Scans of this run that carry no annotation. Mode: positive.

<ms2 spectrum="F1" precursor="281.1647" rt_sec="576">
<mz_array>151.0284 150.0264 149.0230 281.1673 207.0921 206.0922 205.0855 121.0275 123.0348 122.0328</mz_array>
<intensity_array>100 82 54 26 17 8 4 3 3 3</intensity_array>
</ms2>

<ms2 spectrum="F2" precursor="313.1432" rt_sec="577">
<mz_array>149.0224 91.0554 313.1431 205.0866 295.2419 239.0669 235.2067 281.2511 121.0299 295.1994</mz_array>
<intensity_array>100 81 72 37 9 7 7 5 4 4</intensity_array>
</ms2>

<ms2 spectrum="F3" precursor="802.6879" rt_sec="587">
<mz_array>661.6077 687.6222 184.0711 521.4623 549.4995 503.3973 547.4590 549.4713 784.6390 785.6719</mz_array>
<intensity_array>100 53 31 14 11 9 8 8 8 7</intensity_array>
</ms2>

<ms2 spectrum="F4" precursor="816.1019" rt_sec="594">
<mz_array>184.0731 549.4847 797.6930 551.4984 185.0775</mz_array>
<intensity_array>100 4 3 3 3</intensity_array>
</ms2>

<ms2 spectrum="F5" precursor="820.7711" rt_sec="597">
<mz_array>549.4795 548.4751 547.4655 575.4954 523.4628 522.4594 574.4898 577.5090 546.4586 521.4508</mz_array>
<intensity_array>100 78 76 72 53 49 49 45 44 36</intensity_array>
</ms2>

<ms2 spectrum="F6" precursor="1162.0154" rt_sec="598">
<mz_array>1162.0132 1056.9166 1074.9283 630.6130 1074.8872 1144.9473 612.6122 1101.8597 648.6331 1060.8881</mz_array>
<intensity_array>100 37 11 7 4 4 2 2 2 1</intensity_array>
</ms2>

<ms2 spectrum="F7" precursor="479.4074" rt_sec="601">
<mz_array>88.1130 89.1161</mz_array>
<intensity_array>100 21</intensity_array>
</ms2>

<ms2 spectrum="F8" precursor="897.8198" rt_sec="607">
<mz_array>880.7471 576.5068 600.5067 598.4914 602.5220 575.5035 626.5226 599.5019 597.4875 601.5182</mz_array>
<intensity_array>100 73 65 60 53 42 38 34 31 26</intensity_array>
</ms2>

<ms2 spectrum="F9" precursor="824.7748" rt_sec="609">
<mz_array>551.4886 550.4817 552.4966 549.4787 578.5155 553.4970 579.5183 524.4705 525.4763 577.5096</mz_array>
<intensity_array>100 99 78 58 45 44 32 28 27 26</intensity_array>
</ms2>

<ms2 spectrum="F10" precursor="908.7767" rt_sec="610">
<mz_array>908.7632 563.5018 826.6960 891.7336 621.4842 635.4992 561.4854 623.5011 609.4960 891.7662</mz_array>
<intensity_array>100 26 10 4 3 3 3 2 2 1</intensity_array>
</ms2>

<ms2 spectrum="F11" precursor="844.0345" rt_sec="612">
<mz_array>184.0739 659.6048 185.0716 573.4889 572.4754 826.7294 756.6108 575.4892</mz_array>
<intensity_array>100 21 12 9 6 6 5 5</intensity_array>
</ms2>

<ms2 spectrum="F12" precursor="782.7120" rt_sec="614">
<mz_array>509.4541 523.4695 537.4844 723.4918 184.0723 599.4998 602.5854 764.6284 495.4432 264.2677</mz_array>
<intensity_array>100 70 58 41 37 26 18 10 9 7</intensity_array>
</ms2>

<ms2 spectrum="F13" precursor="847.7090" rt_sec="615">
<mz_array>574.4890 576.5042 573.4855 550.4891 552.5051 575.5006 830.7279 549.4855 548.4733 551.5011</mz_array>
<intensity_array>100 63 53 39 34 31 24 23 22 20</intensity_array>
</ms2>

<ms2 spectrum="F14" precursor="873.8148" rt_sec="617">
<mz_array>600.5060 576.5054 574.4905 856.7450 578.5214 575.5017 599.5023 573.4873 602.5214 577.5182</mz_array>
<intensity_array>100 92 83 83 66 58 56 51 50 37</intensity_array>
</ms2>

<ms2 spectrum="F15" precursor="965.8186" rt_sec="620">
<mz_array>965.8157 905.6982 880.7421 905.7377 523.4690 948.6670 59.0623 929.7247 906.6668 184.0676</mz_array>
<intensity_array>100 15 13 6 3 2 2 2 1 1</intensity_array>
</ms2>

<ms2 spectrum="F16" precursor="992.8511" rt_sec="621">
<mz_array>992.8498 975.6882 828.7139 828.6813 549.4902 932.7294 88.1142 975.7451 974.6723 932.6718</mz_array>
<intensity_array>100 56 15 12 10 9 9 8 6 5</intensity_array>
</ms2>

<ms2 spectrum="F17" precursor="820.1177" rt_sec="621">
<mz_array>549.4895 547.4797 548.4775 575.5092 549.5098 633.5864 184.0754 634.5975 551.5078 548.4581</mz_array>
<intensity_array>100 94 41 39 27 19 15 15 14 9</intensity_array>
</ms2>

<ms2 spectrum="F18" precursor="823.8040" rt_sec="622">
<mz_array>550.4892 549.4856 552.5052 551.5008 578.5212 524.4750 523.4715 577.5184 806.7289 821.1255</mz_array>
<intensity_array>100 75 66 47 45 36 23 23 6 4</intensity_array>
</ms2>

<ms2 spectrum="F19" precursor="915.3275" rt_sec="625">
<mz_array>915.3304 611.8772 610.8707 612.8832 613.8883 609.8629 614.8931</mz_array>
<intensity_array>100 56 53 36 14 5 2</intensity_array>
</ms2>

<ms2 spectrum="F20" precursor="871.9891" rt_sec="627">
<mz_array>184.0724 185.0755 687.6285 600.4946 574.4837 599.5090 598.4937 686.6016</mz_array>
<intensity_array>100 8 7 5 5 4 4 3</intensity_array>
</ms2>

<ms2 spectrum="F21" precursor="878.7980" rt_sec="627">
<mz_array>878.7968 578.5115 579.5179 604.5276 577.5083 605.5336 580.5265 603.5228 581.5256 576.5051</mz_array>
<intensity_array>100 20 18 14 13 11 10 10 6 5</intensity_array>
</ms2>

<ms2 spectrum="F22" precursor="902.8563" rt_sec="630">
<mz_array>603.5260 602.5208 605.5399 604.5368 885.7800 601.5165 629.5432 600.5071 628.5385 867.7670</mz_array>
<intensity_array>100 83 60 55 50 43 14 9 9 8</intensity_array>
</ms2>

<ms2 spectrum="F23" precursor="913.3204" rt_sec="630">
<mz_array>913.3217 609.8654 610.8703 608.8616 611.8790 612.8862 613.8914 607.8528 591.5331 905.7595</mz_array>
<intensity_array>100 23 20 19 12 7 3 2 2 2</intensity_array>
</ms2>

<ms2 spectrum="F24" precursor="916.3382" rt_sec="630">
<mz_array>916.3374 611.8768 612.8843 613.8893 610.8661 614.8946</mz_array>
<intensity_array>100 43 39 15 5 2</intensity_array>
</ms2>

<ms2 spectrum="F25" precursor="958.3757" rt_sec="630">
<mz_array>958.3688 900.7412 88.1122 612.9033 59.0629 611.8976 663.4472 184.0719 611.8575 578.5089</mz_array>
<intensity_array>100 5 4 4 3 1 1 1 1 1</intensity_array>
</ms2>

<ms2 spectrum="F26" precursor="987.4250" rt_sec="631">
<mz_array>987.4267 905.7493 905.7833 900.7421 88.1127 829.7143 872.7086 929.7452 900.7117 184.0744</mz_array>
<intensity_array>100 21 12 9 7 4 3 3 1 1</intensity_array>
</ms2>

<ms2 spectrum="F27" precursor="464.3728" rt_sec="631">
<mz_array>464.3733 74.0979 429.0950 343.0136 447.3906 88.1154 447.0891 447.1219 377.2436</mz_array>
<intensity_array>100 49 13 12 11 7 3 3 2</intensity_array>
</ms2>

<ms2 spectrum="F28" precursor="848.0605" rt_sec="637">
<mz_array>576.5073 575.5043 574.4840 184.0737 550.4786 548.4747 760.5941 547.4735 602.5219 549.4780</mz_array>
<intensity_array>100 95 44 34 32 30 25 23 22 18</intensity_array>
</ms2>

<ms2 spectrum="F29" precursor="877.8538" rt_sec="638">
<mz_array>578.5206 604.5366 577.5167 603.5327 576.5064 606.5502 860.7792 575.5036 580.5328 605.5532</mz_array>
<intensity_array>100 89 88 64 30 23 21 18 14 11</intensity_array>
</ms2>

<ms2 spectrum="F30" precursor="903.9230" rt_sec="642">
<mz_array>604.5349 603.5316 602.5209 606.5507 601.5175 886.7923 605.5494 630.5529 576.5060 578.5211</mz_array>
<intensity_array>100 74 49 45 30 29 28 19 11 10</intensity_array>
</ms2>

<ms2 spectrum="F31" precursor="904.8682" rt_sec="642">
<mz_array>605.5402 604.5361 603.5298 602.5212 607.5554 606.5527 887.7962 631.5587 577.5130 601.5170</mz_array>
<intensity_array>100 90 59 26 25 24 19 13 9 8</intensity_array>
</ms2>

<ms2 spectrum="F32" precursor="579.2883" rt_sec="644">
<mz_array>301.1414 579.2910</mz_array>
<intensity_array>100 20</intensity_array>
</ms2>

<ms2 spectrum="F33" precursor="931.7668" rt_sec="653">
<mz_array>632.5683 604.5373 631.5648 603.5348 634.5847 602.5231 914.8248 630.5524 633.5812 601.5180</mz_array>
<intensity_array>100 63 62 41 32 24 22 19 17 15</intensity_array>
</ms2>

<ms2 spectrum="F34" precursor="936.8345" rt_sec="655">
<mz_array>88.1134 591.5712 933.8823 919.8097</mz_array>
<intensity_array>100 19 5 4</intensity_array>
</ms2>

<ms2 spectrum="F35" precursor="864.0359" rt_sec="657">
<mz_array>564.5417 590.5594 563.5392 589.5541 846.7963 578.5205 592.5742 604.5393 577.5218 591.5700</mz_array>
<intensity_array>100 64 49 24 19 14 9 9 9 5</intensity_array>
</ms2>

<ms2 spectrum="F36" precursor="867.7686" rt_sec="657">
<mz_array>580.5367 579.5334</mz_array>
<intensity_array>100 77</intensity_array>
</ms2>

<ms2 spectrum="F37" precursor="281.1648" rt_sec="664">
<mz_array>151.0280 150.0269 149.0232 281.1645 207.0899 206.0875 205.0862 121.0290 123.0341</mz_array>
<intensity_array>100 82 60 27 18 9 5 4 3</intensity_array>
</ms2>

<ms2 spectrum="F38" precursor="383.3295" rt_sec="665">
<mz_array>383.3318 301.1400</mz_array>
<intensity_array>100 93</intensity_array>
</ms2>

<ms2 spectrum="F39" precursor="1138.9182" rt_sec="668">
<mz_array>1138.9114 502.2888 752.5511 459.2472</mz_array>
<intensity_array>100 39 30 4</intensity_array>
</ms2>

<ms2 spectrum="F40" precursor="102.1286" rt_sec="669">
<mz_array>102.1273 60.0469 60.0831 58.0678 74.0990 57.0726</mz_array>
<intensity_array>100 80 27 11 6 2</intensity_array>
</ms2>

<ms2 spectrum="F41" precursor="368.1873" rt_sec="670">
<mz_array>88.1125 89.1160 90.1195 199.9650 323.3108 102.0952</mz_array>
<intensity_array>100 51 12 7 5 4</intensity_array>
</ms2>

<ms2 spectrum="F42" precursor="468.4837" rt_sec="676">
<mz_array>468.4873 451.4663 380.3865 283.1733 394.4080 451.3699 133.0879 386.1761 433.4375 427.1108</mz_array>
<intensity_array>100 18 11 6 6 1 1 1 1 1</intensity_array>
</ms2>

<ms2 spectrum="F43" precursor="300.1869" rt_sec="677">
<mz_array>283.1788 265.1809 283.2591 240.0002 283.2163 88.1136 265.2173 180.9760 197.9536 102.1249</mz_array>
<intensity_array>100 53 44 44 28 25 22 18 17 13</intensity_array>
</ms2>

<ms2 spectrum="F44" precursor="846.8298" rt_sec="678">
<mz_array>575.5004 661.6119 573.4880 547.4700 549.4900 788.6141 184.0734 549.5584 575.5759 829.7338</mz_array>
<intensity_array>100 78 42 40 37 35 28 14 13 10</intensity_array>
</ms2>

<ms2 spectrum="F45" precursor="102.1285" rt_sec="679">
<mz_array>60.0472 102.1273 60.0836 58.0671 74.0977</mz_array>
<intensity_array>100 94 26 11 8</intensity_array>
</ms2>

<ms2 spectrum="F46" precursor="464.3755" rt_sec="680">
<mz_array>464.3766 74.0982 431.0959 447.0977 447.3241 403.9599 88.1094 391.2856 88.1190 429.1072</mz_array>
<intensity_array>100 65 15 6 5 5 4 4 3 3</intensity_array>
</ms2>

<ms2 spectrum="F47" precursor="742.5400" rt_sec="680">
<mz_array>627.5270 742.5448 725.5243 341.3054 725.4913 287.2354 421.2726</mz_array>
<intensity_array>100 84 19 13 10 10 5</intensity_array>
</ms2>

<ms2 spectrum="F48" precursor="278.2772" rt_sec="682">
<mz_array>149.0226 158.0116 205.0842 98.9753 121.0298 218.0682 218.0335 243.1219</mz_array>
<intensity_array>100 40 23 15 7 6 4 3</intensity_array>
</ms2>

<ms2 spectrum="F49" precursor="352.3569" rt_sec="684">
<mz_array>74.0976 352.3572</mz_array>
<intensity_array>100 85</intensity_array>
</ms2>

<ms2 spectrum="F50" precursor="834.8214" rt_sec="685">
<mz_array>834.8226 561.5583 535.5424 563.5696 747.4886 776.5491 775.5767 774.5287 661.6040 747.5536</mz_array>
<intensity_array>100 39 27 16 13 4 3 3 3 3</intensity_array>
</ms2>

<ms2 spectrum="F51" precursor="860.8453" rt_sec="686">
<mz_array>860.8398 561.5591 589.5939 675.6262 563.5758 587.5789 533.5305 184.0726 843.8077 517.4913</mz_array>
<intensity_array>100 29 25 14 10 7 7 4 3 2</intensity_array>
</ms2>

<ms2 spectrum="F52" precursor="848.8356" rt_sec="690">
<mz_array>575.5011 549.4852 577.5153 549.5575 575.5722 577.5892 551.4999 603.5329 533.5267 663.6146</mz_array>
<intensity_array>100 64 62 23 22 18 18 7 6 6</intensity_array>
</ms2>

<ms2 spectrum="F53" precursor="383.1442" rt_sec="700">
<mz_array>301.1404 383.1433</mz_array>
<intensity_array>100 10</intensity_array>
</ms2>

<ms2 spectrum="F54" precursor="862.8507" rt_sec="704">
<mz_array>862.8569 591.6080 533.5312 589.5865 563.5072 563.5782 589.5158 577.5157 547.5377 677.6230</mz_array>
<intensity_array>100 52 12 10 8 8 5 4 4 4</intensity_array>
</ms2>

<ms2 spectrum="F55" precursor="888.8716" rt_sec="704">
<mz_array>888.8713 589.5944 617.6266 703.6610 589.5192 801.5408 591.5988 184.0738 561.5616 830.6667</mz_array>
<intensity_array>100 26 25 13 9 9 6 6 5 4</intensity_array>
</ms2>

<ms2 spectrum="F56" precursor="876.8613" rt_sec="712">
<mz_array>577.5161 603.5325 605.6212 577.5878 691.6501 533.5279 575.5033 576.5049 561.5583 605.5465</mz_array>
<intensity_array>100 60 21 16 12 7 6 6 6 5</intensity_array>
</ms2>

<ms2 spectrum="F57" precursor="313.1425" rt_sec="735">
<mz_array>149.0223 91.0547 313.1422 205.0857 269.0349 105.0286 187.0302 239.0678 281.2477 296.1949</mz_array>
<intensity_array>100 69 60 27 10 7 4 4 4 4</intensity_array>
</ms2>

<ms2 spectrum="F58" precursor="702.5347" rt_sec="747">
<mz_array>702.5422 339.2895 364.2602 419.2545 561.5220 313.2733 390.2776 265.2539 155.0098 604.5298</mz_array>
<intensity_array>100 19 10 8 8 7 5 3 2 2</intensity_array>
</ms2>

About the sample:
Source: Mus musculus
Strain: C57BL/6
Time: 16 weeks of age
Treatment: control diet
Material: sciatic nerve
Study: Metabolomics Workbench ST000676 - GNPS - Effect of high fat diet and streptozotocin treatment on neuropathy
